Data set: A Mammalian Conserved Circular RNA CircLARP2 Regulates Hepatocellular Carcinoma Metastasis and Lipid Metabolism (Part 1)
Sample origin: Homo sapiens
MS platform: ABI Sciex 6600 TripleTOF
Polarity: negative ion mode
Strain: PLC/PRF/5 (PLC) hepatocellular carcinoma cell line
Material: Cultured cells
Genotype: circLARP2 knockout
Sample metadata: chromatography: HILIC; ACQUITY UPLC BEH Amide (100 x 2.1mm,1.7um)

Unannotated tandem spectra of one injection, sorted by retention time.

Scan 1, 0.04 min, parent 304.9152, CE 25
174.956   100
146.961   16
304.915   4
276.920   2
248.924   1

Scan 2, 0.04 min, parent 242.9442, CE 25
174.956   100
146.961   26
148.957   2

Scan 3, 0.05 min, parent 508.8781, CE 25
304.915   100
174.956   43
310.871   3
217.186   2
372.997   2
158.978   2
112.985   2
288.934   2
236.938   2

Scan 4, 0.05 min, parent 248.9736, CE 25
112.985   100
248.974   98
180.912   27
180.924   10
198.924   3
180.973   2
136.932   2
152.917   1
220.910   1

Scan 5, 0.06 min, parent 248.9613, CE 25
112.985   100
180.912   24
180.924   11
180.972   4
198.924   2
136.932   2
136.909   1
220.913   1

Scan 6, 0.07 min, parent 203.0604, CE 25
161.013   100
203.060   22
118.966   9
114.938   7
158.997   5
156.999   4
146.961   2
201.045   2
115.921   2
175.066   2
113.061   1
184.950   1
128.086   1

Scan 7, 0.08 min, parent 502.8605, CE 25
304.915   100
174.956   46
434.874   13
434.965   5
112.985   4
225.248   4
146.962   4

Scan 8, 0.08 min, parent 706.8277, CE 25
304.916   100
434.876   89
112.985   33
174.956   32
502.865   12
645.171   11
201.038   10

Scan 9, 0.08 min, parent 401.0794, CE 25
331.110   100
357.090   77
112.985   43
313.098   42
213.772   16
264.940   15
213.793   14
264.874   13
174.956   11
248.906   11
180.972   10
196.887   10
287.123   9
232.066   8
262.104   7
343.203   7
265.150   7

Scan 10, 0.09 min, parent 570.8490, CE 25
304.915   100
174.956   46
434.874   32
213.914   16
366.898   10
301.947   7
324.700   6

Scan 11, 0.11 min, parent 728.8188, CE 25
304.916   100
174.956   60
112.985   57
388.897   55
242.945   28
221.152   26
217.894   24
83.893   23
78.933   20

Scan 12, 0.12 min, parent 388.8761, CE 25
174.956   100
252.910   15
276.896   10
146.939   7
108.929   7

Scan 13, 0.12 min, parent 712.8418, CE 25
304.915   100
174.956   22
372.904   21
112.985   20
213.881   12
301.908   8
440.834   8
288.936   7
149.912   7
116.842   6

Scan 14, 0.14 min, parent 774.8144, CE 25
434.872   100
304.915   81
112.985   32
174.956   26
397.398   21
735.621   20
280.723   19
703.532   19

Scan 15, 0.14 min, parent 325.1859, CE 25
325.185   100
189.008   42
174.956   18
146.961   11
126.905   9
144.943   7
189.932   7
188.950   6
318.185   5
318.897   5
180.185   5
155.113   5

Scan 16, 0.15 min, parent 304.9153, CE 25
174.956   100
146.961   16
304.915   4
276.921   1
248.925   1

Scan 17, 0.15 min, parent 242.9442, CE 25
174.956   100
146.961   27
148.956   2

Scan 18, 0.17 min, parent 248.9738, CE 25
112.985   100
248.974   87
180.912   21
180.923   12
198.923   2
180.974   2
214.139   2
220.913   1
136.932   1

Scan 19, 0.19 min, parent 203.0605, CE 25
161.013   100
203.061   23
118.966   8
114.938   7
156.999   5
158.997   4
201.044   3
175.066   2
146.960   2
156.955   2
116.928   1
160.892   1
158.892   1

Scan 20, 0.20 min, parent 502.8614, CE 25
304.915   100
174.956   47
215.135   9
434.875   7
301.909   6
434.966   5
112.986   5
78.094   5
383.760   4

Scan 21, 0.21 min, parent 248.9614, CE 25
112.985   100
180.912   24
180.924   10
180.973   3
198.924   2
136.932   2
136.909   2
152.917   1
214.972   1
220.913   1
154.974   1

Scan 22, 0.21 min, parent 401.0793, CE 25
331.110   100
357.089   67
112.985   44
313.099   38
264.939   19
264.876   15
174.957   12
248.906   11
180.973   10
140.122   9
216.866   8
307.022   7
308.358   7
175.839   5

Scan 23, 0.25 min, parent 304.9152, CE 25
174.956   100
146.961   16
304.915   3
248.924   1

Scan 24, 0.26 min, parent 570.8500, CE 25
304.915   100
174.956   40
434.876   38
213.789   21
532.877   6
366.363   6
174.984   6
329.021   6
371.736   5

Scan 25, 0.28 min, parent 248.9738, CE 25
112.985   100
248.974   99
180.912   23
180.924   10
180.973   3
136.931   2
198.923   1

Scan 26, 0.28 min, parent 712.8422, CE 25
304.916   100
112.985   22
214.020   21
174.957   18
372.903   18
301.942   9
456.975   8
440.832   7
262.938   7
315.702   7
272.197   6
102.956   6
242.194   6

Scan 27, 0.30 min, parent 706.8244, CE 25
304.915   100
434.873   94
174.956   30
112.985   29
693.718   13
460.322   12

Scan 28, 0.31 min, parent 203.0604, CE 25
161.013   100
203.060   21
118.965   8
114.938   7
156.999   6
158.997   4
201.045   2
175.065   1
156.956   1
99.925   1

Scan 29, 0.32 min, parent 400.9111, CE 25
331.109   100
357.089   83
112.985   53
313.100   37
264.938   15
248.905   14
174.957   13
307.024   8
332.864   8
264.876   8
78.937   7

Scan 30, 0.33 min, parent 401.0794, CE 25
331.110   100
357.089   76
112.985   50
313.099   48
248.904   19
214.837   16
264.936   15
264.877   11
174.956   11
236.921   7
126.844   6

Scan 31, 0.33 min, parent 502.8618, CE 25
304.915   100
174.956   43
434.876   8
434.973   8
424.253   5
298.881   5
177.160   5
334.258   4

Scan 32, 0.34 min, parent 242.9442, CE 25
174.956   100
146.961   27
148.956   1

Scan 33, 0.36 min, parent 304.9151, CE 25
174.956   100
146.961   17
304.915   3
276.922   1

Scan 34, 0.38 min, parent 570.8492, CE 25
304.916   100
434.873   35
174.956   28
214.219   10
301.901   8
366.898   5
222.830   5
519.141   5
355.658   5
217.845   4

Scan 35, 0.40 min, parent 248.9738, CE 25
248.974   100
112.985   95
180.912   20
180.924   11
198.924   2
180.974   2
136.932   2
154.974   1
214.042   1
220.911   1

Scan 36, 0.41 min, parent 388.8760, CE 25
174.956   100
301.945   16
252.911   16
146.961   9
184.951   8
313.126   8
127.916   8
138.890   8
286.916   8

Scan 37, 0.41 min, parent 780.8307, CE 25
304.916   100
112.985   51
284.069   19
259.073   19
85.085   18
733.239   18
150.003   17

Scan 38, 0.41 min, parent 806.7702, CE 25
112.985   100
174.954   49
104.091   39
365.890   38
93.922   35

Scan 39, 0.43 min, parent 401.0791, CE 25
331.110   100
357.089   73
313.100   55
112.985   55
264.938   19
215.798   15
248.908   12
264.876   10
215.820   7
91.979   6

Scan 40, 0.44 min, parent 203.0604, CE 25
161.013   100
203.060   24
118.965   10
114.938   7
156.999   5
158.998   4
175.065   3
184.951   2
146.960   2
156.954   2
201.045   1
90.046   1
99.925   1

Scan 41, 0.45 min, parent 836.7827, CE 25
112.985   100
304.914   91
642.785   69
434.871   66
551.356   64
104.106   57

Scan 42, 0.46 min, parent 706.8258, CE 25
304.916   100
434.875   90
174.955   35
112.984   34
178.147   14
124.844   13

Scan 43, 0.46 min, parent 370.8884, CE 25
166.924   100
174.956   39
234.912   28
214.770   22

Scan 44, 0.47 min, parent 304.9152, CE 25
174.956   100
146.961   16
304.915   4
276.920   1
248.924   1

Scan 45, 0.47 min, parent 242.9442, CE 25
174.956   100
146.961   27
148.956   2

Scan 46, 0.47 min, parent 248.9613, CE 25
112.985   100
180.912   22
180.924   10
180.972   3
136.932   2
215.274   1
136.910   1
220.909   1
198.923   1

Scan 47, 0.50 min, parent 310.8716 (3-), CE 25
174.956   100
242.944   9
146.961   4
282.881   3
310.876   3

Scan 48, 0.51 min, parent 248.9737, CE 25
112.985   100
248.974   89
180.912   21
180.924   12
180.973   2
198.924   2
136.932   1
136.910   1

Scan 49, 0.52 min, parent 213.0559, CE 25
213.056   100
82.953   4
186.993   3
106.871   2

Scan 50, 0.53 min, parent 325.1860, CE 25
325.185   100
189.008   40
174.956   24
146.961   13
126.904   11
188.949   10
214.000   9
108.923   9
213.976   8
144.904   6
193.804   6
279.859   6
173.903   6
144.957   5
144.944   5
110.066   5
153.105   4
130.916   4

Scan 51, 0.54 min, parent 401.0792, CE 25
331.110   100
357.090   83
112.985   66
313.101   47
248.905   24
264.939   17
264.875   16
174.957   13
333.001   12
215.812   12
196.888   10
248.960   9
264.059   8
280.874   8
219.776   7

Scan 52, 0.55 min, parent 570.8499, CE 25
304.915   100
174.956   39
434.874   36
112.985   6
521.124   6
366.896   5
182.983   5
202.799   5
162.955   5
144.995   4

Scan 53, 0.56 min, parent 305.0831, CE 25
174.956   100
146.961   17
305.083   8
276.921   1
248.925   1

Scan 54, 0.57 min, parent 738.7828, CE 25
112.985   100
174.956   55
304.916   54
262.941   52
466.837   45
102.956   39
478.245   33
207.015   31

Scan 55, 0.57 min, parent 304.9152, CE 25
174.956   100
146.961   17
304.915   3
276.921   1

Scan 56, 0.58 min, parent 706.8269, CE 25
304.915   100
434.876   98
174.956   36
112.985   31
288.936   15
476.918   14
190.144   13
125.860   12
412.184   11

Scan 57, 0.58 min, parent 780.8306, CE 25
304.916   100
112.985   49
346.110   20
372.903   18
180.234   18
174.957   17
368.840   16
440.830   16

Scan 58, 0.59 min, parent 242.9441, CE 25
174.956   100
146.961   26
148.956   2

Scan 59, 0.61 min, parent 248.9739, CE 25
248.974   100
112.985   98
180.912   21
180.924   10
180.973   3
136.909   2
136.932   2
215.272   1
220.913   1
198.924   1
152.917   1

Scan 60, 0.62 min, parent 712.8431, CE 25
304.915   100
372.905   21
174.956   17
301.949   13
112.985   13
581.862   9
440.833   9
589.173   9
508.821   9
448.344   8
285.777   8
191.087   7
312.678   7
102.956   7
100.962   6
111.840   6
